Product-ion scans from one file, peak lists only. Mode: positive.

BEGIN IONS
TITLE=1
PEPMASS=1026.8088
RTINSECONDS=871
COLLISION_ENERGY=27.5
86.096 11
125.000 5
184.073 100
185.077 3
784.584 2
END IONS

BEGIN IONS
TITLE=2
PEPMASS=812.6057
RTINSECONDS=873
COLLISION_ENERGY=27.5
60.081 3
86.096 17
87.100 3
125.000 8
184.073 100
185.077 23
186.078 11
207.998 2
341.304 3
END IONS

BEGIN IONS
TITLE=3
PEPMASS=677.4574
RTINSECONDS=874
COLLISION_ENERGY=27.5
60.081 3
86.096 13
87.100 2
125.000 5
184.073 100
185.077 16
END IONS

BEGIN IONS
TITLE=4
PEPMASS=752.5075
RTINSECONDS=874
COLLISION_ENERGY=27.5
60.081 3
67.054 2
81.070 2
86.096 14
91.054 3
93.070 2
95.086 2
104.107 2
125.000 5
184.073 100
185.077 3
391.281 3
END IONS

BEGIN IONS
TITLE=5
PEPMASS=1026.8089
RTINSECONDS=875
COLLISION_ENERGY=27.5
86.096 12
125.000 6
184.073 100
185.077 3
END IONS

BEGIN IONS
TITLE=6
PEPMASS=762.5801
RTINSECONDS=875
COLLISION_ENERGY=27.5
60.081 4
86.096 19
87.100 6
125.000 7
184.073 100
185.077 34
186.078 39
187.081 9
END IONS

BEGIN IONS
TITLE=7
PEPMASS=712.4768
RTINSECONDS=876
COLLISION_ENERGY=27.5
60.081 3
86.096 22
125.000 4
146.982 9
184.073 100
185.078 3
529.385 8
653.375 2
END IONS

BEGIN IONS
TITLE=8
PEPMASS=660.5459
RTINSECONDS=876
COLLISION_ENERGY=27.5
60.081 3
86.096 14
125.000 5
184.073 100
185.077 3
519.402 2
END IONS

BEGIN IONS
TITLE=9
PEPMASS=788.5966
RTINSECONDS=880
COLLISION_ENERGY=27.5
60.081 5
86.096 20
87.100 5
120.966 5
125.000 6
146.982 4
164.008 3
184.073 100
185.077 28
186.077 27
187.081 6
END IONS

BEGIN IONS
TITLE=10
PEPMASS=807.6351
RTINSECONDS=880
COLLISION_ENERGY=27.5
60.081 3
86.096 16
125.000 6
146.981 2
184.073 100
185.077 3
END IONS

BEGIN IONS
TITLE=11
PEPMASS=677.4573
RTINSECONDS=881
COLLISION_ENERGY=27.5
60.081 3
86.096 12
125.000 5
184.073 100
185.077 16
END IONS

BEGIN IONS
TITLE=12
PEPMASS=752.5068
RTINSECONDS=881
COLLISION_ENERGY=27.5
60.081 3
86.096 12
125.000 5
184.073 100
185.077 2
388.291 3
END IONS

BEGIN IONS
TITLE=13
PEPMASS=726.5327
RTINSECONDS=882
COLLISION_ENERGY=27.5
60.081 2
86.096 11
125.000 4
184.073 100
185.077 3
END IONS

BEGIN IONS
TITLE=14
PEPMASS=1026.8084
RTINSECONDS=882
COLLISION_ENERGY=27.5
86.096 12
125.000 6
184.073 100
185.076 3
END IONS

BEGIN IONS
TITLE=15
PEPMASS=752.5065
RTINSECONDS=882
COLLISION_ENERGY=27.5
60.081 3
86.096 12
125.000 5
184.073 100
185.077 3
388.293 2
389.296 2
END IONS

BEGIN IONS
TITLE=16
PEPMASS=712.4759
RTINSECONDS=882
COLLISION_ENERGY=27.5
60.081 3
86.096 18
125.000 4
146.982 6
184.073 100
185.077 3
222.088 2
529.385 4
END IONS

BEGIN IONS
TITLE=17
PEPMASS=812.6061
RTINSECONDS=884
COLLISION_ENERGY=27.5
60.081 3
86.096 17
87.100 3
125.000 8
184.073 100
185.077 23
186.078 11
341.304 2
END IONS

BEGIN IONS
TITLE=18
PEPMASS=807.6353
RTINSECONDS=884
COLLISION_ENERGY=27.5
60.081 3
86.096 16
125.000 6
146.982 2
184.073 100
185.077 3
END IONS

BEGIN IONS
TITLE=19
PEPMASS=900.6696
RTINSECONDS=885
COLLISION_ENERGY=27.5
86.096 14
125.000 5
184.073 100
185.077 3
END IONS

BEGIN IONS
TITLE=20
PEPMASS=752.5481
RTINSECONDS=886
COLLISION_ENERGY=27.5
60.081 3
86.096 13
125.000 5
184.073 100
185.077 2
END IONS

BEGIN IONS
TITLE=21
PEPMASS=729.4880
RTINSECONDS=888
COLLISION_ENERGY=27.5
60.081 3
86.096 16
87.100 2
125.000 7
184.073 100
185.077 14
186.078 2
252.268 4
253.272 2
264.268 49
265.271 37
282.278 3
283.282 2
549.541 2
END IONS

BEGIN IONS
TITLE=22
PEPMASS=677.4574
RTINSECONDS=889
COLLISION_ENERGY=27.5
60.081 3
86.096 13
87.100 2
125.000 5
184.073 100
185.077 16
END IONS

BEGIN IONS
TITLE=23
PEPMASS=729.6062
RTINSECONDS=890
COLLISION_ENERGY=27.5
60.081 4
81.070 3
86.096 16
125.000 7
184.073 100
185.077 14
252.268 3
253.271 2
264.268 40
265.272 31
282.278 3
283.282 2
549.543 2
589.517 3
END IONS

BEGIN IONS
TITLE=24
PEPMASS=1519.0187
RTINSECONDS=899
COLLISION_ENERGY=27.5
117.070 10
131.085 9
184.073 36
270.185 9
341.304 16
368.161 8
442.199 14
585.449 47
586.453 40
651.534 31
652.537 31
708.459 100
709.462 91
710.463 9
END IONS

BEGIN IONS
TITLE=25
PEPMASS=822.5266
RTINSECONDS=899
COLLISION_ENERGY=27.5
60.081 3
67.054 2
72.081 3
86.096 15
91.054 4
95.085 3
120.966 6
124.999 5
129.069 2
164.008 2
184.073 100
185.078 3
341.304 2
END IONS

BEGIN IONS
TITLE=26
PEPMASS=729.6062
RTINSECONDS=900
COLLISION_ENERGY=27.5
60.081 4
81.070 3
86.096 16
95.085 3
125.000 5
184.073 100
185.077 15
252.268 3
253.271 2
264.268 46
265.272 36
282.279 3
283.282 2
589.518 3
END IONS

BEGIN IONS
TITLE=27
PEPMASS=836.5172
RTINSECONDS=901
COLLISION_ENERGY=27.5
60.081 3
86.096 14
125.000 7
184.073 100
185.077 5
END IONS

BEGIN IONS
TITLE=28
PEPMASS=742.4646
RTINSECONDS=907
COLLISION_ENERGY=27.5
60.081 3
79.054 3
86.096 15
91.054 3
125.000 5
184.073 100
185.077 3
341.303 2
END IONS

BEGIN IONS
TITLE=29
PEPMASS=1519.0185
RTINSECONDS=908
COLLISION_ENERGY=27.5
117.070 10
131.085 8
184.073 40
270.185 10
341.305 15
368.162 8
442.198 14
585.450 48
586.453 38
651.533 30
652.538 29
708.458 100
709.462 87
710.463 7
END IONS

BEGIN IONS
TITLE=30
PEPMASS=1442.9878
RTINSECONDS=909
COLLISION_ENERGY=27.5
125.000 9
184.073 100
185.077 8
608.391 6
609.395 4
834.600 2
835.601 4
END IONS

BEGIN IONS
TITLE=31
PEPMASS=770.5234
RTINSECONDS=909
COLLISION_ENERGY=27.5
60.081 3
86.096 16
87.100 3
125.000 7
184.073 100
185.077 19
186.078 8
END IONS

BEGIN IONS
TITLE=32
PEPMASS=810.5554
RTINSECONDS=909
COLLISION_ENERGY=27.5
60.081 4
86.096 16
125.000 6
184.073 100
185.077 3
END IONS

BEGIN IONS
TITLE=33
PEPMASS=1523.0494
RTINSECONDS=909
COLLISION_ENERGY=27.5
125.000 10
184.073 100
185.077 7
688.454 4
689.457 4
834.599 2
835.602 3
END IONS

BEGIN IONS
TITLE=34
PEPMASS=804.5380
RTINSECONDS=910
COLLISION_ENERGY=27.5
60.081 3
86.096 14
125.000 4
184.073 100
185.077 2
END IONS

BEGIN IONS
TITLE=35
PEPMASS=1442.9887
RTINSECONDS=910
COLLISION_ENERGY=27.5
125.000 11
184.073 100
185.077 8
608.391 5
609.395 4
834.596 2
835.602 4
END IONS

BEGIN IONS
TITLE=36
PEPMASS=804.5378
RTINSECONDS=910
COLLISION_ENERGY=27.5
60.081 3
86.096 13
120.966 3
125.000 6
184.073 100
END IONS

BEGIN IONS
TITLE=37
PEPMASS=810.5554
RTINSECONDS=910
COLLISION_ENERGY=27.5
60.081 3
86.096 14
125.000 7
184.073 100
185.077 4
END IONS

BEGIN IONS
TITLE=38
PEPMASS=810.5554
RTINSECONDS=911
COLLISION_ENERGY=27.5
60.081 3
86.096 15
125.000 7
184.073 100
185.077 4
END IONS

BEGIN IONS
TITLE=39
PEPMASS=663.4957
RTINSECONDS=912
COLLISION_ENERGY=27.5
60.081 2
86.096 14
125.000 5
184.073 100
185.077 6
222.089 3
END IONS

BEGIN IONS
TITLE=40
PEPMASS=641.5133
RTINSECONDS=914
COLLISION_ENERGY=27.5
60.081 3
86.096 13
95.085 2
125.000 4
184.073 100
222.089 4
293.226 2
311.236 3
313.273 7
608.391 3
END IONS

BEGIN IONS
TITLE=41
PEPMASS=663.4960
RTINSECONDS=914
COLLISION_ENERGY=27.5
60.081 3
86.096 13
125.000 5
146.982 2
184.073 100
185.077 5
222.089 3
END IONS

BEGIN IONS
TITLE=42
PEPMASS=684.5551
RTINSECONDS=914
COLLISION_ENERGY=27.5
60.081 2
67.054 2
81.070 3
86.096 11
95.085 3
125.000 4
184.073 100
185.077 2
339.289 16
340.292 2
END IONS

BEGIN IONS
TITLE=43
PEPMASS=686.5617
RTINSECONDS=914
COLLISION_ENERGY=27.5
60.081 3
67.054 2
81.070 3
86.096 14
91.054 2
95.085 2
125.000 5
184.073 100
185.077 4
222.089 2
340.292 4
341.297 3
545.418 3
END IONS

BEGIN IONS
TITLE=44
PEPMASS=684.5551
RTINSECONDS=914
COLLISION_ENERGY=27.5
60.081 2
67.054 2
81.070 3
86.096 11
93.070 2
95.085 3
121.101 2
125.000 4
184.073 100
185.077 3
339.289 15
END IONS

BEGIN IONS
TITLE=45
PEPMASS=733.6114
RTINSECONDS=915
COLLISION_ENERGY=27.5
60.081 3
86.096 13
125.000 5
184.073 100
END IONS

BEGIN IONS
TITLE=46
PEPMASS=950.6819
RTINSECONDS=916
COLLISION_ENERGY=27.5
86.096 13
125.000 5
184.073 100
END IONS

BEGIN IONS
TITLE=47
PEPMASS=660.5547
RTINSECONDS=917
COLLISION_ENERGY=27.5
60.081 3
86.096 13
125.000 5
184.073 100
185.077 3
337.273 2
END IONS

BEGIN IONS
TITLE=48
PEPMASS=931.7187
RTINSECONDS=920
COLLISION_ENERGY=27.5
86.096 11
125.000 4
184.073 100
185.077 10
END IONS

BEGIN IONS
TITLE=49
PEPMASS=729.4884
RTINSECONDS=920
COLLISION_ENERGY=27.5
60.081 4
86.096 16
87.100 2
125.000 6
184.073 100
185.077 16
264.268 3
265.271 2
END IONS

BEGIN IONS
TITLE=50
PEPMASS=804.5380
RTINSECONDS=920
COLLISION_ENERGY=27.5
60.081 3
86.096 14
120.966 2
125.000 6
184.073 100
END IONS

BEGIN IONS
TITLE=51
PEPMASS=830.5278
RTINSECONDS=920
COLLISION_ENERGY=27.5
60.081 3
71.073 6
86.096 43
91.054 3
104.107 4
124.999 5
146.982 19
184.073 100
647.464 6
END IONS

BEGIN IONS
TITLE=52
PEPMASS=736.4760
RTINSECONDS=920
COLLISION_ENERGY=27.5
60.081 4
86.096 15
87.100 4
125.000 6
184.073 100
185.077 26
186.078 13
END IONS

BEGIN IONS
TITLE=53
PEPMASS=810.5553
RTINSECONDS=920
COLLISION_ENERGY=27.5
60.081 3
86.096 15
125.000 7
184.073 100
185.077 4
END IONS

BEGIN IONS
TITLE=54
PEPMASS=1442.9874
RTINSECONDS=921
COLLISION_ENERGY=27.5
125.000 9
184.073 100
185.077 8
608.391 5
609.393 3
834.599 2
835.602 4
END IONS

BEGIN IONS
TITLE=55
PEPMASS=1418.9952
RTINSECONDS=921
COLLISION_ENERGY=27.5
125.000 7
184.073 100
185.077 7
650.438 14
651.441 11
760.584 5
END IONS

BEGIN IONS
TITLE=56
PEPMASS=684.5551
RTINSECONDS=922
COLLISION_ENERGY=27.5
60.081 3
67.054 3
69.070 3
81.070 4
83.085 2
86.096 13
93.070 2
95.085 4
121.101 3
125.000 5
184.073 100
185.077 3
339.289 19
340.293 2
END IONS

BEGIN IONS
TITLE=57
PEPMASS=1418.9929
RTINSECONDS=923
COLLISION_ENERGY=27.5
98.984 2
125.000 7
184.073 100
185.077 7
650.438 12
651.441 11
760.584 5
END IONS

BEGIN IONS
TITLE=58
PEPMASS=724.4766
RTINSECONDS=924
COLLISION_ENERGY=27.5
60.081 2
86.096 17
104.107 3
125.000 5
146.982 5
184.073 100
185.077 2
541.385 4
END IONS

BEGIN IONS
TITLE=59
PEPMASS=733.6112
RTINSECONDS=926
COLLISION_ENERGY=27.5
60.081 3
86.096 13
125.000 5
184.073 100
END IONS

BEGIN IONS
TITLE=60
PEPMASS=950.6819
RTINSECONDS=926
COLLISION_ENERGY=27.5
86.096 14
125.000 5
184.073 100
185.077 2
END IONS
